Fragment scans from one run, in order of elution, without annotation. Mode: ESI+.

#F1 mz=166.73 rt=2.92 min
strong (>30%): 119.84 148.83
medium (5-30%): 97.81 120.94 122.82 137.84 138.92 139.91 147.86 149.94

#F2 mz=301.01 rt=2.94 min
strong (>30%): 242.72 281.98 282.93
medium (5-30%): 232.84 240.76 254.95 263.95 264.84 283.97 286.74

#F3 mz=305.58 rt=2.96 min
strong (>30%): 173.87 244.74 246.77 268.86 286.79 287.84 290.65
medium (5-30%): 175.87 266.85 272.82

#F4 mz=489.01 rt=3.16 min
strong (>30%): 372.79 430.83 470.21 471.26
medium (5-30%): 370.69 371.79 400.96 413.24 429.96 453.06

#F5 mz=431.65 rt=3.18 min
strong (>30%): 312.66 314.72 362.70 370.80 372.79 373.92 394.92 412.96 414.03
medium (5-30%): 316.74

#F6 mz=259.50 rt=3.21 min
strong (>30%): 198.72 200.65
medium (5-30%): 80.66 82.61 140.73 154.76 240.83 241.87
weak (<5%): 216.80 222.88

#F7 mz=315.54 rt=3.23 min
strong (>30%): 196.61 198.76 254.73 256.79 296.93 298.03
medium (5-30%): 257.90 268.95 278.84 296.15

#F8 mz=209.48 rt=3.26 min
strong (>30%): 80.68 82.66 176.69 190.76
medium (5-30%): 62.71 145.93 180.99 191.87 192.93 194.82

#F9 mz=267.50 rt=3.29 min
strong (>30%): 198.68 208.76 248.89 250.84 252.81
medium (5-30%): 135.84 206.78 251.86 253.77 254.78

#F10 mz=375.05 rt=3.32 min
strong (>30%): 256.70 258.71 316.75 357.00
medium (5-30%): 306.79 315.92 317.86 338.85 356.16 357.96

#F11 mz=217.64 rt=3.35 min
strong (>30%): 80.62 159.82 198.83
medium (5-30%): 90.75 98.65 148.79 158.73 172.96 188.87 199.89

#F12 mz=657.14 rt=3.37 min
strong (>30%): 537.79 538.67 539.72 540.66 541.75 597.74 598.76 619.83 620.92 639.34

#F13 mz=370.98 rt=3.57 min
strong (>30%): 254.71 312.90 354.96
medium (5-30%): 252.75 253.80 309.88 310.75 311.84 351.74 352.98

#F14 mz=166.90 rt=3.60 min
strong (>30%): 119.82 148.78
medium (5-30%): 97.78 120.90 134.72 137.93 138.97 139.94 147.80 149.90

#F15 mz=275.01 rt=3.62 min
strong (>30%): 213.84
medium (5-30%): 159.86 214.88 215.80 216.89 255.93 256.84
weak (<5%): 206.74 237.87 260.62

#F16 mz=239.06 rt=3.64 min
strong (>30%): 180.71 209.86 210.89 219.94 220.82 221.94
medium (5-30%): 82.69 84.70 202.86 211.85

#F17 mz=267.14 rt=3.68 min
strong (>30%): 198.67 208.75 248.83 250.80
medium (5-30%): 135.83 206.79 234.74 247.99 249.93 252.77

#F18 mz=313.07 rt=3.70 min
strong (>30%): 196.71 252.75 253.83 254.72 294.88
medium (5-30%): 198.69 255.83 276.83 294.00 295.91

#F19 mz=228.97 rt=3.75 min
strong (>30%): 131.88 209.87 210.82
medium (5-30%): 69.83 80.59 191.81 192.77 199.86 200.97 211.88

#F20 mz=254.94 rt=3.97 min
strong (>30%): 196.69
medium (5-30%): 80.65 236.88
weak (<5%): 82.75 138.79 194.12 194.99 218.95 235.98 240.81

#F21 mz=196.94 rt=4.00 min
strong (>30%): 80.66 178.81
medium (5-30%): 150.91 168.93 177.85
weak (<5%): 82.70 154.94 168.03 169.80 179.91

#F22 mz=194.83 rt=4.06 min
strong (>30%): 80.61 166.90 176.77
medium (5-30%): 97.84 149.80 162.80 165.89 175.85 177.88 180.69

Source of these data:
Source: Pseudoalteromonas ruthenica
MS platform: LTQ FT
Material: microbial culture
Method: flow-probe liquid microjunction sampling, LTQ FT, MS1
Data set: 40 Microbial Strains Worldwide Real-Time Metabolomics Using Flow-Probe Raw Thermo Files
